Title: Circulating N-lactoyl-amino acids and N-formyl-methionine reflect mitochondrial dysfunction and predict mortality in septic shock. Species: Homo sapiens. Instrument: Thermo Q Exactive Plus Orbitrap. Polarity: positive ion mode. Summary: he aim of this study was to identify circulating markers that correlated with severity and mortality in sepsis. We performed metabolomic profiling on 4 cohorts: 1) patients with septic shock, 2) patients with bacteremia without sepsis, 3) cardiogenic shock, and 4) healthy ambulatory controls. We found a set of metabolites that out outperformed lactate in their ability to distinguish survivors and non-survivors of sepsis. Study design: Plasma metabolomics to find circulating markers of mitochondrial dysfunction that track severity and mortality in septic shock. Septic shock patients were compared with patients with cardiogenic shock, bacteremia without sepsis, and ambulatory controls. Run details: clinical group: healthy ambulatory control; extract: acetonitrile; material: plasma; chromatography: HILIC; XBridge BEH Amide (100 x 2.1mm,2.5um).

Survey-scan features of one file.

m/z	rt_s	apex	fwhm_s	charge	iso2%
376.942	372	1.7e6	28	-	-
458.945	372	1.6e6	32	1	-
849.939	372	1.0e6	8	2	-
832.899	372	9.9e5	18	1	-
620.971	373	1.8e7	8	1	4
187.999	373	9.6e6	33	-	-
567.989	373	6.6e6	7	1	-
332.952	373	5.7e6	28	1	-
562.929	373	4.7e6	22	1	-
497.967	373	4.5e6	8	1	-
480.926	373	4.2e6	22	1	-
414.955	373	2.8e6	31	1	-
948.983	373	2.7e6	8	1	-
649.992	373	2.6e6	7	2	-
591.950	373	2.5e6	20	1	-
632.952	373	2.4e6	9	1	-
690.994	373	2.2e6	7	1	-
890.942	373	2.0e6	9	1	-
106.996	373	1.8e6	33	-	-
527.490	373	1.5e6	7	2	-
825.979	373	1.3e6	8	2	-
498.468	373	1.2e6	7	-	-
485.986	373	1.1e6	8	-	-
268.998	374	4.3e8	33	1	-
104.992	374	3.3e8	15	-	-
292.959	374	5.6e7	33	1	1
226.988	374	5.3e7	33	1	1
374.962	374	3.0e7	32	1	2
538.968	374	2.5e7	9	1	3
456.965	374	2.2e7	32	1	3
679.013	374	1.7e7	8	1	4
702.974	374	1.2e7	8	1	4
352.004	374	1.0e7	32	-	-
761.016	374	9.9e6	7	1	6
784.977	374	8.3e6	8	1	4
843.019	374	6.2e6	7	1	7
526.988	374	5.7e6	8	1	-
644.932	374	5.1e6	21	1	3
866.980	374	5.1e6	7	1	-
579.970	374	4.8e6	8	2	-
608.991	374	4.3e6	7	1	-
726.935	374	4.0e6	30	1	-
496.958	374	3.6e6	30	-	-
661.973	374	3.5e6	8	1	-
398.923	374	3.4e6	24	1	-
808.938	374	3.4e6	9	1	-
509.947	374	3.0e6	22	-	-
925.022	374	2.9e6	7	1	-
550.949	374	2.9e6	10	1	-
743.975	374	2.6e6	7	1	-
673.953	374	2.4e6	9	-	-
516.986	374	2.4e6	10	-	-
578.961	374	2.1e6	9	-	-
714.955	374	2.1e6	9	1	-
472.997	374	2.1e6	10	-	-
731.995	374	2.0e6	7	1	-
755.956	374	1.9e6	7	1	-
390.994	374	1.8e6	33	1	-
186.988	374	1.7e6	8	-	-
568.491	374	1.7e6	7	2	-
186.987	374	1.6e6	13	-	-
796.958	374	1.6e6	8	1	-
540.947	374	1.5e6	20	1	-
468.946	374	1.5e6	20	-	-
622.950	374	1.5e6	20	-	-
539.470	374	1.5e6	7	-	-
521.928	374	1.5e6	20	-	-
685.934	374	1.5e6	18	-	-
767.937	374	1.4e6	10	-	-
621.473	374	1.3e6	6	-	-
609.493	374	1.3e6	6	-	-
837.960	374	1.2e6	8	1	-
772.996	374	1.2e6	7	2	-
878.961	374	1.2e6	7	1	-
972.944	374	1.2e6	7	1	-
703.476	374	1.1e6	7	-	-
599.015	374	1.1e6	7	-	-
813.999	374	9.9e5	5	-	-
128.953	375	1.3e8	22	-	-
144.985	375	4.8e6	6	1	-
603.931	375	1.8e6	15	-	-
250.949	377	1.2e7	28	-	-
316.921	377	4.0e6	23	1	-
210.956	377	2.9e6	26	-	-
234.918	378	3.6e6	6	-	-
168.946	378	2.4e6	6	-	-
274.910	378	1.4e6	5	-	-
381.013	379	6.1e6	6	1	12
203.053	379	2.6e6	6	1	-
421.005	379	1.8e6	5	1	13
463.016	379	9.8e5	5	1	-
337.049	380	1.9e7	6	1	13
359.031	380	1.2e7	6	1	13
178.059	380	6.0e6	11	-	-
365.105	380	5.1e6	5	1	-
169.058	380	1.7e6	7	1	-
198.085	380	1.4e6	7	-	-
315.067	381	4.1e7	6	1	13
293.098	381	1.3e6	8	1	-
377.145	382	4.7e6	10	-	-
170.092	384	6.4e6	15	1	1
393.119	384	1.4e6	12	-	-
156.077	385	1.9e7	15	1	-
110.071	385	3.4e6	15	1	-
162.112	385	1.4e6	23	-	-
171.169	385	1.1e6	23	-	-
372.190	389	1.1e6	11	-	-
276.119	392	2.5e6	6	1	-
293.098	393	3.5e7	5	1	-
235.092	393	2.5e7	5	1	1
315.079	393	7.7e6	5	1	-
147.076	393	4.3e6	7	1	-
130.050	393	3.4e6	7	1	-
142.939	393	3.3e6	7	-	-
249.108	393	2.5e6	5	1	-
262.888	393	2.1e6	6	-	-
164.920	393	1.8e6	9	-	-
191.103	393	1.5e6	18	1	-
132.077	393	1.2e6	18	1	-
116.071	393	1.0e6	20	1	-
229.118	395	2.1e6	6	1	-
118.086	395	1.4e6	22	1	-
337.061	398	1.6e6	4	-	-
315.080	400	2.4e8	15	1	2
331.053	400	7.3e6	6	-	-
187.071	400	6.0e6	6	1	-
131.081	400	3.6e6	6	1	-
129.066	400	2.0e6	7	-	-
159.076	400	1.1e6	5	-	-
235.092	401	2.2e7	12	1	1
189.087	401	2.0e7	6	1	-
346.009	401	1.3e6	23	1	-
645.118	401	1.2e6	13	1	-
247.092	402	4.4e6	8	1	-
351.150	402	1.1e6	8	-	-
915.225	402	1.0e6	6	1	-
293.098	403	1.0e9	7	1	2
331.045	403	2.2e8	7	1	2
160.060	403	2.1e7	7	1	-
623.135	403	2.1e7	7	1	6
661.081	403	2.0e7	6	1	6
372.071	403	1.4e7	7	1	2
132.065	403	7.5e6	7	1	-
496.063	403	7.0e6	6	1	8
953.172	403	1.4e6	7	1	11
186.539	403	1.3e6	6	-	-
114.055	403	1.0e6	9	-	-
353.026	404	4.8e6	12	1	-
335.037	404	4.1e6	7	1	-
391.065	404	3.2e6	7	1	-
496.565	404	2.0e6	6	2	-
991.119	404	9.8e5	7	1	-
331.053	409	6.7e6	7	1	-
129.066	412	1.1e6	13	-	-
282.058	414	2.7e6	7	1	8
177.087	414	1.5e6	22	1	-
130.050	414	1.4e6	26	1	-
170.092	415	2.1e6	34	1	-
147.076	415	1.8e6	26	-	-
118.086	415	1.3e6	80	1	-
337.171	416	2.3e7	7	1	2
343.192	416	5.1e6	7	1	2
295.150	417	8.3e6	9	1	2
301.170	417	1.8e6	9	1	2
331.147	419	1.3e6	11	1	-
156.077	422	7.0e6	35	1	-
110.071	422	1.2e6	35	-	-
309.166	424	7.8e6	6	1	2
315.186	424	1.7e6	6	1	2
291.155	424	1.2e6	10	1	-
241.031	425	3.7e6	13	1	9
263.013	426	1.3e6	18	1	9
203.150	455	1.1e7	12	1	-
128.954	456	2.2e6	66	-	-
188.139	469	1.1e6	11	1	-
189.135	479	1.1e7	12	1	-
197.101	484	1.6e6	12	1	-
130.097	486	4.2e6	9	1	-
175.119	487	1.2e8	19	1	-
127.098	487	2.2e6	12	-	-
176.116	487	1.8e6	19	1	-
84.081	489	4.1e6	5	-	-
147.113	492	2.9e7	15	1	-
130.086	492	1.5e7	15	1	-
161.128	492	7.2e6	12	1	1
84.081	492	4.8e6	11	1	-
191.076	492	2.1e6	17	1	-
189.160	493	7.2e6	10	1	-
116.071	493	7.0e6	34	1	1
133.097	493	6.3e6	33	1	-
148.116	493	2.0e6	15	1	-
169.095	493	2.0e6	16	1	-
115.087	493	1.7e6	37	1	-
102.091	493	1.5e6	16	1	-
118.086	497	1.3e6	98	-	-
175.144	514	3.3e6	13	1	-
346.009	542	2.5e6	68	1	2
147.113	550	1.4e6	23	-	-
315.080	552	6.2e6	85	-	-
175.119	568	2.4e6	20	-	-
147.113	574	1.1e6	16	-	-
175.119	588	1.7e6	13	-	-
175.119	601	1.5e6	5	-	-
118.086	690	1.1e6	113	-	-
118.086	701	1.1e6	36	-	-
118.086	745	9.9e5	61	-	-
118.086	844	1.1e6	59	-	-
315.080	851	1.8e6	25	-	-
122.081	856	1.2e6	43	-	-
276.196	857	1.1e6	8	1	-
122.081	864	9.8e5	16	-	-
256.300	885	4.0e6	12	1	2
122.081	890	1.0e6	14	-	-
88.076	891	1.1e6	8	-	-
88.076	902	1.2e6	11	1	-
130.159	906	2.5e6	8	1	-
85.040	928	1.5e7	4	-	-
101.071	928	7.4e6	4	-	-
85.076	928	5.3e6	4	-	-
